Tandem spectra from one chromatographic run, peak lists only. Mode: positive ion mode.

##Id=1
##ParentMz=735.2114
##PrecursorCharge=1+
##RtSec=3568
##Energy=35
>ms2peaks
[271.0575,100]
[272.0845,73]
[273.1071,47]
[488.0547,4]
[489.2634,6]
[519.0029,13]
[520.1926,31]
[521.1588,35]
[605.1956,5]
[719.1486,11]

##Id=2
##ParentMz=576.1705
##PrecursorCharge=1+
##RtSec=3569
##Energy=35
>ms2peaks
[371.1247,4]
[395.0507,100]
[403.7568,3]
[438.4716,7]
[465.7337,4]
[469.4100,3]
[557.6651,15]
[558.8848,12]
[563.4918,4]
[566.7573,3]

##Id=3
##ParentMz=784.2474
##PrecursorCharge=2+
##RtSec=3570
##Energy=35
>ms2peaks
[271.0511,100]
[272.1158,14]
[433.1276,7]
[519.0914,93]
[520.0925,15]
[741.1785,7]
[765.1764,7]
[801.4352,7]
[1031.1345,7]
[1049.1741,21]

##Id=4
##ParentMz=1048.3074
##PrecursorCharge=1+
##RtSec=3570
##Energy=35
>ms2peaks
[378.9700,53]
[519.9738,50]
[529.0215,89]
[592.1637,100]
[733.6147,74]
[770.4038,48]
[773.2517,48]
[872.3665,57]
[919.3176,50]
[988.1482,57]

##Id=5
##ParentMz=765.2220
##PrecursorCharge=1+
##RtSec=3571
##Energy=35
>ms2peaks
[258.0562,7]
[286.0686,7]
[301.1003,100]
[463.0349,6]
[505.1500,6]
[517.2568,4]
[530.9903,3]
[549.0578,60]
[679.1758,12]
[747.0306,4]

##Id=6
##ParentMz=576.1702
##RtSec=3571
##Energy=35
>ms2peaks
[395.0760,100]
[428.3748,5]
[438.1681,5]
[495.2381,9]
[515.7079,4]
[531.3000,6]
[557.1229,8]
[558.3293,38]
[558.9376,25]
[566.7951,5]

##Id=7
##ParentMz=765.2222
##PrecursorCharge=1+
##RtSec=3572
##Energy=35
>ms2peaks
[258.1599,5]
[286.0478,6]
[301.1247,100]
[463.0804,5]
[505.1040,4]
[517.2927,4]
[531.2422,3]
[549.1689,56]
[679.0281,8]
[721.0344,3]

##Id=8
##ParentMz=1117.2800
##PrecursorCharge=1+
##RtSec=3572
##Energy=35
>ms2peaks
[584.9698,30]
[599.1616,100]
[616.7792,16]
[699.3198,32]
[786.8111,24]
[813.1652,14]
[987.7483,40]
[1085.8518,26]

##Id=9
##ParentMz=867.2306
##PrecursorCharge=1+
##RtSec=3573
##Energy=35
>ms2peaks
[427.1348,41]
[433.1880,44]
[505.0685,40]
[565.0530,58]
[674.3687,33]
[704.0721,100]
[732.0199,32]
[761.6290,35]
[823.5275,42]
[840.0297,45]

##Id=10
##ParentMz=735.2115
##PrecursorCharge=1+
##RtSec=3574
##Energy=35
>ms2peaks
[271.0605,100]
[487.2048,6]
[519.0240,32]

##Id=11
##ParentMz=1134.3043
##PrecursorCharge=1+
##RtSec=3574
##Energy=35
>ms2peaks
[395.2297,43]
[515.4688,74]
[644.1035,57]
[701.2296,38]
[789.0023,49]
[804.9556,54]
[820.8390,51]
[966.0623,46]
[970.4543,40]
[1031.7478,100]

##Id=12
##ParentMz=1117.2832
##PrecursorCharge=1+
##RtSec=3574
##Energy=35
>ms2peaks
[492.9934,83]
[567.1155,99]
[617.2838,66]
[639.1302,77]
[647.3346,83]
[663.5558,100]
[850.8119,82]
[955.8627,60]
[999.6177,70]
[1098.7332,77]

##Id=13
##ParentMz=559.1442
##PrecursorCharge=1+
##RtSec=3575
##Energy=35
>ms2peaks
[230.9871,22]
[392.4297,31]
[394.3739,30]
[476.8140,21]
[479.0445,47]
[485.5101,31]
[493.6946,23]
[541.4069,100]
[542.5665,100]
[545.2420,24]

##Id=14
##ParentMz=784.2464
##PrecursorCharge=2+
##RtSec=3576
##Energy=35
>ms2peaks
[271.0009,100]
[272.1499,13]
[519.1176,82]
[520.0674,12]
[741.3940,10]
[765.2297,7]
[801.2972,7]
[1031.2209,6]
[1049.2175,7]
[1050.1958,12]

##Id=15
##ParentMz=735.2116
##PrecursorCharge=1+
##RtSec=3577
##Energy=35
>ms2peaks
[271.0568,100]
[487.2408,7]
[519.0063,35]

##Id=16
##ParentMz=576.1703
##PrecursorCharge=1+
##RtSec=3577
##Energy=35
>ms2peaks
[303.1602,21]
[310.2769,17]
[393.9712,21]
[395.9370,100]
[503.2947,34]
[513.2570,21]
[549.1931,24]
[556.4687,20]
[558.7744,48]
[559.7057,17]

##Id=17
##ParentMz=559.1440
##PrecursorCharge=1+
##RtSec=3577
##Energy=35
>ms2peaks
[425.4528,35]
[497.0552,31]
[498.8007,32]
[517.3069,30]
[524.4820,30]
[531.5134,48]
[541.2426,51]
[542.3236,100]
[543.3069,48]
[550.7175,38]

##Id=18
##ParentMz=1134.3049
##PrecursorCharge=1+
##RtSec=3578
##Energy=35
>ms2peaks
[358.7618,36]
[443.3041,75]
[831.0876,89]
[832.7070,32]
[850.8932,36]
[891.5239,47]
[919.5598,85]
[971.3506,100]

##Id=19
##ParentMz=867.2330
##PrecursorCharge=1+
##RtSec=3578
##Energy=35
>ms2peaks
[496.3948,61]
[519.1248,100]
[686.2934,56]
[704.9730,59]
[717.5056,44]
[732.3853,89]
[784.4066,71]
[789.1801,44]
[842.0662,94]
[849.0876,70]

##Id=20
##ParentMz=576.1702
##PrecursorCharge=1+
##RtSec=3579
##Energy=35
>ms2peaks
[213.2203,28]
[395.4041,100]
[396.1879,63]
[442.0774,30]
[473.3674,25]
[490.5706,29]
[529.8488,24]
[541.0574,29]
[558.4197,57]
[559.4056,83]

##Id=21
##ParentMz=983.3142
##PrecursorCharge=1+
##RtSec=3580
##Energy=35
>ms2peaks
[349.0594,18]
[403.2090,31]
[433.2164,14]
[519.1674,100]
[614.9088,10]
[651.2396,11]
[735.1102,75]
[759.3722,23]
[947.5006,19]
[964.9381,41]

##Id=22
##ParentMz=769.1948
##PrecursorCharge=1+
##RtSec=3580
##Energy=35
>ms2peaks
[271.0533,100]
[433.1445,4]
[481.1585,2]
[519.1638,35]
[521.3234,3]
[606.3900,8]
[607.5298,3]
[683.0905,9]
[725.3975,3]
[750.5226,3]

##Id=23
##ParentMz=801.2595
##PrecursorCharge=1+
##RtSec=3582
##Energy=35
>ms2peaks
[258.0104,4]
[286.1498,8]
[301.1295,100]
[403.4587,5]
[421.1153,12]
[587.4281,3]
[650.9845,10]
[669.2507,9]
[679.6777,3]
[783.1732,43]

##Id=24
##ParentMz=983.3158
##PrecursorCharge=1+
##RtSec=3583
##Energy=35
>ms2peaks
[313.2307,26]
[385.2303,20]
[403.7401,22]
[518.9753,54]
[520.1870,50]
[735.1863,24]
[736.2069,98]
[804.3141,29]
[822.3993,100]
[966.1626,32]

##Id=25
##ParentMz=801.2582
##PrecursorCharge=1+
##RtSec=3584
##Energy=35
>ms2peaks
[258.3027,5]
[271.2070,13]
[286.2247,7]
[301.1066,100]
[403.2703,11]
[421.1512,11]
[519.0469,6]
[650.9678,20]
[669.3328,6]
[783.1311,80]

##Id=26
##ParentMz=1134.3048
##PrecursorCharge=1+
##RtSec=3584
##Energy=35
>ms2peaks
[401.9177,42]
[503.0680,27]
[568.7546,18]
[677.5371,48]
[908.6128,50]
[972.4434,100]
[973.8038,71]
[1008.3174,31]
[1091.9120,50]
[1116.3794,48]

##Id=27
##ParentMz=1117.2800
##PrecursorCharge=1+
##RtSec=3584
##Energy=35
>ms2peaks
[519.9920,17]
[534.2596,77]
[618.0608,34]
[642.8306,33]
[808.4153,37]
[947.7084,37]
[990.3993,21]
[1099.8738,22]
[1100.5309,100]

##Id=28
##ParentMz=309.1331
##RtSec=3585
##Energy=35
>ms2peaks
[199.0351,6]
[203.1507,31]
[213.1062,100]
[217.1457,6]
[226.9813,5]
[229.1178,6]
[245.0111,6]
[263.1405,8]
[273.0345,5]
[291.1115,12]

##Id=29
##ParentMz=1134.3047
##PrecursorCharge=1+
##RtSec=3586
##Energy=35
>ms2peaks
[395.8675,24]
[519.2330,20]
[577.0524,24]
[888.3302,100]
[918.0138,56]
[947.2844,24]

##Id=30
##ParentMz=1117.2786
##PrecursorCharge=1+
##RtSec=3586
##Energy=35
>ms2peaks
[777.3347,29]
[847.4098,25]
[874.5452,33]
[889.8096,100]
[956.3263,81]
[970.6992,60]
[984.6794,23]
[1037.4558,57]
[1081.0179,27]
[1099.8302,51]

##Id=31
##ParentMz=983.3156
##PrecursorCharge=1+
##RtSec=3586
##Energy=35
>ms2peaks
[521.3267,22]
[699.8292,14]
[725.7799,12]
[737.3293,40]
[785.7515,15]
[804.6650,12]
[819.7375,14]
[822.4147,40]
[823.3738,100]
[967.1445,41]

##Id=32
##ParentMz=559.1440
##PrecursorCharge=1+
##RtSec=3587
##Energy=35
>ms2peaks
[271.1434,37]
[443.3454,15]
[479.4584,48]
[480.4781,39]
[492.4944,16]
[517.3135,16]
[524.5810,27]
[526.1220,19]
[530.1982,20]
[543.3098,100]

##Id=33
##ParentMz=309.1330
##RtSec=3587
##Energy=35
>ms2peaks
[147.0961,6]
[203.0537,32]
[211.0568,5]
[213.0473,100]
[217.1930,6]
[229.1453,9]
[245.0865,6]
[263.0595,6]
[273.1112,6]
[291.2742,10]

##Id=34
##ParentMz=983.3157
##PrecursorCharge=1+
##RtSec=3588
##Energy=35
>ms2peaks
[404.1914,14]
[717.2322,13]
[737.1002,24]
[822.8235,28]
[823.4272,100]
[931.5518,15]
[941.4576,12]
[949.6626,16]
[960.6190,22]
[967.4260,32]

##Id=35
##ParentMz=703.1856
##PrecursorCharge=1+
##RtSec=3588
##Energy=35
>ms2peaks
[309.1195,29]
[325.1605,28]
[395.2795,32]
[491.1105,94]
[541.3332,71]
[592.4295,30]
[642.5722,50]
[672.3846,30]
[677.6029,55]
[684.5181,100]

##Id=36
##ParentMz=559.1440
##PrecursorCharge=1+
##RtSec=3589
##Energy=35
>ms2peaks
[271.0071,37]
[372.6790,38]
[480.0728,51]
[514.7011,37]
[517.3011,50]
[523.5779,40]
[537.6984,34]
[542.6455,67]
[543.2833,100]
[551.7410,47]

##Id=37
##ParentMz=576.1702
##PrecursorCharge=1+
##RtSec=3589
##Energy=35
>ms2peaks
[294.9927,16]
[414.0963,26]
[487.1193,14]
[496.1595,100]
[496.8190,12]
[497.4622,17]
[559.3004,12]
[560.2766,46]
[560.8884,12]
[568.9633,18]

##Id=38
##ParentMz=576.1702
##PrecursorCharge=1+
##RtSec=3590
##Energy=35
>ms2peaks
[352.8333,19]
[414.2126,52]
[434.9773,17]
[487.0418,15]
[496.0613,100]
[497.2022,14]
[559.6479,25]
[560.4225,44]
[561.3492,17]
[562.9819,13]

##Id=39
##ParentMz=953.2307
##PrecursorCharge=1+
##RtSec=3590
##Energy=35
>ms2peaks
[329.9673,28]
[377.0132,25]
[395.0222,63]
[577.2867,37]
[676.6127,33]
[789.1737,46]
[834.3231,32]
[909.3415,61]
[926.0156,43]
[935.0928,100]

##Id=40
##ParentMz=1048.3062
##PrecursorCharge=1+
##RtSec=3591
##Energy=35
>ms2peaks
[298.1640,23]
[310.2456,27]
[354.2466,39]
[704.5261,32]
[765.2794,25]
[819.3368,39]
[904.3135,90]
[1029.6760,100]
[1030.3320,32]

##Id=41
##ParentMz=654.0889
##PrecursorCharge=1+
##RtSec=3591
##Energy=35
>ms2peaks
[271.1226,47]
[272.0999,53]
[273.0486,71]
[274.0371,25]
[425.3157,92]
[446.0987,24]
[521.0290,100]
[522.1190,82]
[607.6076,26]
[636.1777,43]

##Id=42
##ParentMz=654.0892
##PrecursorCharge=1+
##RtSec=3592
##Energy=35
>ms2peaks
[271.1678,99]
[272.1930,100]
[273.2229,63]
[274.1991,34]
[425.3486,77]
[435.0811,25]
[469.0908,34]
[521.1412,72]
[522.2686,37]
[637.3553,26]

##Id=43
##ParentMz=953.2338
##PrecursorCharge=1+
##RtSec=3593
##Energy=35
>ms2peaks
[275.0277,35]
[405.2550,59]
[518.9995,31]
[541.0091,65]
[585.2858,37]
[735.3480,55]
[766.2765,100]
[790.2346,28]
[819.9944,71]
[863.0786,30]

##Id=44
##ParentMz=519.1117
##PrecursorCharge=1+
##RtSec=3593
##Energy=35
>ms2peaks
[271.1204,100]
[433.0623,21]
[475.2452,4]
[501.1263,3]

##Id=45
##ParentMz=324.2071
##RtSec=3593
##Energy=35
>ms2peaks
[212.1285,3]
[268.1094,100]

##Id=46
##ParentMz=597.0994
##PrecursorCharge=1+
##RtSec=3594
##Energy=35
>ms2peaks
[317.2571,7]
[389.0114,11]
[432.3421,10]
[433.0098,63]
[444.2497,13]
[465.2898,8]
[511.1124,22]
[553.1443,100]
[578.2945,9]
[579.1967,25]

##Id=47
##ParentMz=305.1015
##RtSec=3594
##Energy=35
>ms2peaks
[202.9671,100]

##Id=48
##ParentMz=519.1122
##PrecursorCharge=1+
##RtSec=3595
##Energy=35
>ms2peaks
[271.0571,100]
[433.0784,20]
[475.1296,4]
[500.8480,4]

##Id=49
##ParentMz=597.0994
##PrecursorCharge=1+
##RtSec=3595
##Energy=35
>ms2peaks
[347.1549,9]
[384.8934,6]
[389.0276,13]
[433.0664,75]
[451.0509,6]
[511.2160,14]
[524.9462,5]
[553.1656,100]
[578.2608,15]
[579.2670,17]

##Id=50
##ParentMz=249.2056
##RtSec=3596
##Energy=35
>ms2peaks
[100.9439,5]
[114.8488,31]
[116.8643,12]
[172.9781,100]
[175.0908,8]
[189.1703,4]
[190.9525,4]
[203.1156,4]
[221.0707,4]
[231.1399,30]

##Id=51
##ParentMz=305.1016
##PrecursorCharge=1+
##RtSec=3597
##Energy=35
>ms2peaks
[202.9743,100]

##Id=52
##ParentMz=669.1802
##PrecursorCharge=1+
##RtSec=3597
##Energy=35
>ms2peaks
[221.0039,100]
[266.8680,4]
[287.0329,58]
[305.0965,4]
[329.2142,16]
[383.0517,47]
[421.1594,9]
[530.9456,4]
[562.7444,3]
[650.8156,10]

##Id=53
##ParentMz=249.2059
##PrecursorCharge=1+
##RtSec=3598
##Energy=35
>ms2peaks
[100.8974,7]
[114.8906,33]
[116.9519,9]
[172.9137,100]
[174.8590,7]
[190.9870,4]
[193.1571,4]
[207.1715,3]
[221.1188,4]
[231.0919,23]

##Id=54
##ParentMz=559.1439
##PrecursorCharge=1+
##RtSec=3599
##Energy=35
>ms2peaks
[311.0397,30]
[395.0380,70]
[457.3342,26]
[462.4008,24]
[498.6617,21]
[499.3528,35]
[515.2964,36]
[522.9852,23]
[540.6087,56]
[541.3998,100]

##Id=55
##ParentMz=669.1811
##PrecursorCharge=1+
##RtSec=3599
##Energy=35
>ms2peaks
[221.0574,100]
[287.0448,78]
[329.1297,9]
[383.0544,67]
[403.1541,4]
[421.2159,5]
[505.7274,4]
[614.9966,4]
[633.1330,6]
[651.1948,13]

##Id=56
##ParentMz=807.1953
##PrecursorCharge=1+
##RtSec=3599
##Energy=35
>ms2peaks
[271.0863,85]
[506.5515,19]
[519.2401,77]
[559.5647,23]
[649.5565,22]
[678.4445,44]
[721.1293,17]
[763.3875,32]
[769.9821,22]
[788.9587,100]

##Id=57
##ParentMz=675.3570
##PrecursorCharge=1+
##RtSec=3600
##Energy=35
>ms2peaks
[271.1644,73]
[432.9070,13]
[490.1472,31]
[511.3715,9]
[590.8201,9]
[625.3480,8]
[631.4172,18]
[639.0082,9]
[643.2842,28]
[657.3246,100]

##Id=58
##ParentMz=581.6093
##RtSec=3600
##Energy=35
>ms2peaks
[187.1090,12]
[373.0195,38]
[391.1586,14]
[417.0328,62]
[435.1912,19]
[493.0934,10]
[495.3499,12]
[537.1163,100]
[538.2310,26]
[563.1146,24]

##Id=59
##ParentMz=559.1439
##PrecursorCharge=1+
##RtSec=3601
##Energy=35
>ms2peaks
[251.2663,22]
[358.9001,21]
[395.0701,100]
[483.3630,29]
[511.8027,20]
[512.9767,43]
[523.1536,31]
[524.3016,17]
[540.2619,60]
[541.2584,94]

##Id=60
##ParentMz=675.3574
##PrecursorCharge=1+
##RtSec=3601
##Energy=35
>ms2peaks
[271.0869,77]
[433.1624,29]
[490.1682,61]
[520.4339,11]
[589.5632,15]
[593.7031,11]
[631.1844,19]
[639.2446,17]
[643.2874,47]
[657.3192,100]

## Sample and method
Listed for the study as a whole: Petroselinum crispum, blank sample
Acquired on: LTQ-FT (Thermo Fisher Scientific)
Run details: tissue: shoot; cultivar: Paramount; organism: Petroselinum crispum; treatment: greenhouse grown, 34S labeled
Title: LC-MS analysis of parsley
